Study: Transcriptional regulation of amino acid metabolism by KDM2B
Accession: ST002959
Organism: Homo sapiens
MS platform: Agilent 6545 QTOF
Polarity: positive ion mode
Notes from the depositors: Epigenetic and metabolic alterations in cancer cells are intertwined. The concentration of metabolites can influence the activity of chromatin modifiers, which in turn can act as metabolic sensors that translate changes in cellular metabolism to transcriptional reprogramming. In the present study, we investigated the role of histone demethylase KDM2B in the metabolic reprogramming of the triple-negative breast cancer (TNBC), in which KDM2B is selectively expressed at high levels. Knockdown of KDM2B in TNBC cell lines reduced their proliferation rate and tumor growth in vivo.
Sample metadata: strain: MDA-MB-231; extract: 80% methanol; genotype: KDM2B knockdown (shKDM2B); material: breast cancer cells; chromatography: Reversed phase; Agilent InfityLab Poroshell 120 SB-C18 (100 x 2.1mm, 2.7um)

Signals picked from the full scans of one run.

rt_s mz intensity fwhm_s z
777 438.2463 2.2e5 6 2
777 145.0494 1.4e5 218 -
778 195.1141 4.6e5 7 -
778 366.2374 3.6e5 4 2
778 859.5122 2.4e5 4 -
778 461.2463 1.5e5 3 2
778 133.1010 1.0e6 12 -
778 679.4353 3.2e5 4 1
779 255.2424 1.7e5 3 -
780 328.2110 2.1e5 5 -
780 441.2719 1.8e5 6 -
780 344.2427 1.7e5 29 -
780 301.2000 1.3e5 9 -
780 215.1637 4.7e5 6 -
780 434.2750 3.1e5 5 2
780 399.1286 2.3e5 10 -
780 247.1642 2.0e5 4 -
780 153.0907 1.4e5 13 -
781 232.1901 3.4e5 8 -
781 89.0795 1.8e5 13 -
782 197.1645 9.6e5 6 -
782 320.2059 3.5e5 6 1
782 260.2214 2.5e5 7 -
782 303.1792 1.8e5 5 -
782 348.2374 1.5e5 7 -
782 114.0914 2.7e5 8 -
783 219.1739 4.7e5 5 -
783 236.2005 2.3e5 4 -
783 163.1115 2.3e5 4 -
783 255.1584 1.8e5 5 -
783 275.1850 1.5e5 4 -
783 346.2584 1.4e5 8 -
784 273.2533 1.4e6 6 1
784 305.2790 5.9e5 6 -
784 243.1950 4.8e5 6 -
784 283.2011 3.0e5 4 -
784 203.1063 2.3e5 7 -
784 193.1585 1.9e5 8 -
784 318.2269 1.9e5 10 1
784 265.1432 2.1e5 5 -
785 257.2216 4.5e5 4 -
785 270.2059 3.5e5 5 -
786 713.4495 4.7e5 4 2
786 420.3182 3.7e5 3 -
786 253.1793 1.8e5 26 -
786 267.2677 1.6e5 27 -
787 450.2695 4.6e5 3 -
787 475.9683 2.8e5 5 3
787 526.2571 1.5e5 5 -
787 841.4802 1.4e5 3 -
788 251.7325 2.0e5 5 -
788 298.3097 1.8e5 5 -
789 249.1842 5.1e5 5 1
789 93.0550 1.5e5 237 -
790 407.3007 1.2e6 6 -
790 435.3327 7.5e5 6 -
790 773.4930 6.6e5 4 1
790 437.3109 6.3e5 6 1
790 475.3641 5.4e5 6 1
790 706.4421 5.0e5 6 2
790 291.1916 3.9e5 6 -
790 476.1832 2.3e5 4 -
790 460.2119 1.9e5 5 -
790 794.5547 1.6e5 3 -
790 447.3327 1.6e5 6 -
791 1143.7906 1.3e6 4 1
791 826.5811 1.0e6 4 1
791 414.2150 4.0e5 3 -
791 310.1645 3.4e5 4 -
791 223.6192 2.8e5 5 -
791 361.2334 2.7e5 5 -
791 503.2008 2.2e5 5 -
791 153.1271 2.0e5 4 -
791 1172.8198 1.7e5 3 -
791 824.6006 1.6e5 4 -
791 707.4441 2.1e5 7 -
792 133.1010 9.6e5 5 -
792 166.9846 2.8e5 3 -
793 271.1898 4.0e5 6 -
793 257.1740 3.5e5 5 -
793 230.2109 2.5e5 5 -
793 315.2641 2.3e5 5 -
793 274.2008 2.2e5 6 -
793 229.1792 1.9e5 11 -
794 302.2317 3.8e5 7 1
795 177.1270 3.8e5 6 -
795 304.2109 2.6e5 5 -
795 239.1634 1.6e5 6 -
796 212.1834 1.8e5 8 -
796 266.1380 1.6e5 4 -
796 219.1586 8.1e5 4 1
796 236.1849 5.8e5 5 -
796 135.0802 3.1e5 6 -
796 111.0805 2.0e5 139 -
796 264.2162 1.9e5 5 -
796 442.3367 1.7e5 12 1
796 412.1022 1.5e5 5 -
797 195.1374 4.8e5 5 1
797 230.1742 2.6e5 7 -
797 167.1429 2.2e5 11 -
797 227.1636 2.1e5 4 -
798 335.0903 8.9e5 4 1
798 259.1901 1.2e6 5 1
798 231.1586 7.2e5 5 -
798 245.1739 6.3e5 3 -
798 217.1431 3.9e5 5 -
798 309.1797 2.5e5 4 -
798 234.1693 2.1e5 8 -
798 253.1406 2.0e5 4 -
798 276.2162 1.6e5 6 -
799 163.1325 2.0e5 18 -
800 343.1868 6.5e5 4 -
800 242.2106 3.3e5 6 -
800 167.0225 2.6e5 20 -
800 325.2002 1.6e5 22 -
801 427.2664 1.4e6 4 2
801 841.4799 6.3e5 5 1
801 853.5248 5.2e5 4 1
801 114.0550 3.0e5 15 -
801 321.2744 1.8e5 4 -
801 131.0103 1.8e5 185 -
801 318.1906 1.4e5 23 -
801 251.2001 1.4e5 15 1
801 327.0071 1.2e6 8 1
801 289.2480 6.9e5 11 -
801 314.3047 3.9e5 4 1
801 331.0015 3.5e5 9 -
801 134.9963 3.3e5 18 -
801 372.0657 3.0e5 8 -
801 320.2064 2.8e5 11 -
801 374.0627 2.7e5 6 1
801 287.2214 2.3e5 11 -
801 269.2106 2.2e5 14 -
801 303.1793 1.9e5 5 -
801 266.1381 1.7e5 4 -
802 165.1272 4.2e5 6 -
802 173.0286 1.9e5 144 -
802 785.4893 1.8e5 4 2
802 286.1316 1.6e5 14 -
802 273.2052 1.4e5 18 -
803 258.1004 4.6e5 16 -
803 262.2004 2.9e5 7 -
803 313.1794 2.2e5 5 -
803 331.1897 1.7e5 4 -
804 274.2006 1.7e5 5 -
805 224.0628 4.8e5 25 -
805 225.0602 3.6e5 23 -
805 213.1483 2.9e5 14 -
805 246.1696 2.4e5 6 -
805 355.1749 1.6e5 4 -
806 163.1116 2.9e5 4 -
806 229.1427 2.2e5 4 -
806 89.1158 2.2e5 20 -
806 267.1944 1.8e5 5 -
806 151.1478 1.6e5 12 -
806 233.1743 2.5e5 4 -
806 792.4979 1.5e5 4 2
807 235.1685 2.3e5 43 -
807 327.1798 1.6e5 5 -
807 925.5836 1.4e5 6 1
808 153.1270 6.8e5 5 1
808 236.0732 3.8e5 20 -
808 237.0785 3.7e5 25 -
808 188.1640 3.3e5 4 -
808 89.0794 2.1e5 6 -
808 167.1430 1.4e5 5 -
808 306.1905 1.4e5 18 -
809 463.2959 3.7e5 7 2
809 378.2112 1.5e5 6 1
810 242.2107 5.6e5 5 -
810 240.1953 3.1e5 6 -
810 277.1789 2.3e5 6 -
811 213.1594 1.4e5 5 -
812 114.0914 2.9e5 35 -
812 232.1904 2.8e5 17 -
812 127.0389 2.0e5 75 -
813 426.2760 5.2e5 5 2
813 206.1899 2.7e5 5 -
813 310.2008 2.5e5 6 -
813 268.1540 1.8e5 6 -
813 286.2006 1.7e5 6 -
814 255.2426 1.4e6 11 1
814 217.1220 1.2e6 8 1
814 219.1375 7.7e5 5 1
814 236.1640 5.4e5 3 -
814 288.1948 2.1e5 11 -
814 264.1949 1.5e5 5 -
814 423.1068 1.5e5 6 1
815 251.1274 5.7e5 5 1
815 262.2004 1.6e5 4 -
815 177.1270 1.4e5 25 -
815 279.1585 1.4e5 87 -
815 792.4982 1.3e6 4 2
815 183.1377 1.2e6 6 1
815 528.6662 9.6e5 4 3
815 300.3255 7.8e5 4 1
815 487.2067 6.8e5 6 1
815 504.2326 5.5e5 6 1
815 137.1323 2.9e5 11 -
815 464.3736 2.8e5 32 -
